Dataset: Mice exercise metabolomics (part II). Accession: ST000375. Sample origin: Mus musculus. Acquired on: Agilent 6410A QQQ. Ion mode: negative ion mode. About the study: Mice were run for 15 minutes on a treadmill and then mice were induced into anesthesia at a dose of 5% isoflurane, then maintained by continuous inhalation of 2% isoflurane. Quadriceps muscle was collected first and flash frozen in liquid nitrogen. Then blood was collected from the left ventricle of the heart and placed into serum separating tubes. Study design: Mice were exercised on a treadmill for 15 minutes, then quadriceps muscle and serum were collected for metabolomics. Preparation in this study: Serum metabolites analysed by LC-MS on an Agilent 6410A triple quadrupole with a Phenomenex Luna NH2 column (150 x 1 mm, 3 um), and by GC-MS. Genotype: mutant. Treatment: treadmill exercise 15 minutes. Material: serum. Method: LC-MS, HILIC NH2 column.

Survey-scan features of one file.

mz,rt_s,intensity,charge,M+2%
960.487,233,1.2e3,-,-
919.511,233,9.0e2,-,-
319.226,234,1.8e3,-,-
855.502,234,1.5e3,-,-
249.036,234,1.3e3,-,-
352.227,234,1.2e3,-,-
847.538,234,1.1e3,-,-
177.041,234,9.3e2,-,-
295.145,234,8.7e2,-,-
919.503,234,8.2e2,1,-
315.218,235,2.8e3,-,-
218.037,235,1.4e3,-,-
849.551,235,1.3e3,1,-
261.056,235,9.4e2,-,-
180.059,235,8.2e2,-,-
375.221,236,2.2e3,-,-
258.243,236,1.4e3,-,-
481.316,236,9.7e2,-,-
893.493,236,9.4e2,1,-
430.977,236,9.1e2,-,-
459.295,237,2.9e3,1,-
747.516,237,1.2e3,-,-
291.213,237,1.0e3,-,-
271.085,237,9.7e2,-,-
353.216,237,9.2e2,-,-
856.502,237,9.2e2,-,-
361.234,237,8.2e2,-,-
831.501,238,2.1e3,1,-
821.521,238,1.6e3,1,-
311.288,238,1.2e3,-,-
313.185,238,1.0e3,-,-
271.089,238,8.1e2,-,-
201.023,239,3.8e3,-,-
337.233,239,1.5e3,-,-
130.994,239,1.5e3,-,-
823.535,239,1.2e3,1,-
199.804,239,8.1e2,-,-
230.987,240,1.5e3,-,-
241.077,240,1.0e3,-,-
265.217,240,9.0e2,-,-
807.503,241,2.2e3,1,-
291.208,241,1.2e3,-,-
417.073,241,1.0e3,-,-
297.246,245,3.3e3,-,-
136.893,245,8.4e2,-,-
311.142,246,3.0e3,-,-
275.201,246,1.7e3,1,-
180.990,246,1.3e3,-,-
129.092,248,1.1e3,-,-
251.202,250,3.3e3,-,-
511.303,251,9.0e2,-,-
249.185,252,1.1e3,-,-
146.002,252,1.0e3,-,-
557.287,252,9.9e2,-,-
114.032,252,9.2e2,-,-
555.273,253,3.4e3,-,-
343.229,253,2.2e3,1,-
898.318,253,1.8e3,-,-
124.008,253,9.0e2,-,-
343.133,253,8.6e2,-,-
203.998,254,1.2e3,-,-
271.229,254,9.5e2,-,-
212.069,255,2.0e3,-,-
299.254,255,8.1e2,-,-
556.277,256,1.1e3,-,-
190.018,257,3.1e3,-,-
395.292,257,2.3e3,1,-
195.140,257,1.5e3,-,-
203.995,258,1.6e3,-,-
239.197,259,1.2e3,-,-
357.059,259,8.2e2,-,-
227.338,260,9.0e2,-,-
790.539,261,2.4e3,-,-
399.114,261,1.5e3,-,-
531.273,261,8.3e2,-,-
267.228,262,8.2e2,-,-
225.186,263,2.7e3,1,-
746.513,264,1.1e3,-,-
319.228,265,2.7e3,1,-
507.273,265,2.5e3,-,-
212.066,265,2.0e3,-,-
791.543,265,1.4e3,-,-
243.065,265,1.2e3,-,-
806.989,265,9.5e2,-,-
90.046,265,9.2e2,-,-
617.206,265,9.1e2,-,-
241.088,265,8.5e2,-,-
899.315,266,1.3e3,-,-
774.543,266,9.0e2,1,44
483.272,267,1.7e3,-,-
879.345,267,1.2e3,-,-
161.045,267,8.2e2,-,-
216.039,268,1.0e3,-,-
172.991,269,2.5e3,-,-
115.040,271,9.4e2,-,-
262.138,271,8.3e2,-,-
317.212,272,9.9e2,-,-
121.032,272,9.6e2,-,-
284.117,273,2.5e3,-,-
299.258,273,1.5e3,-,-
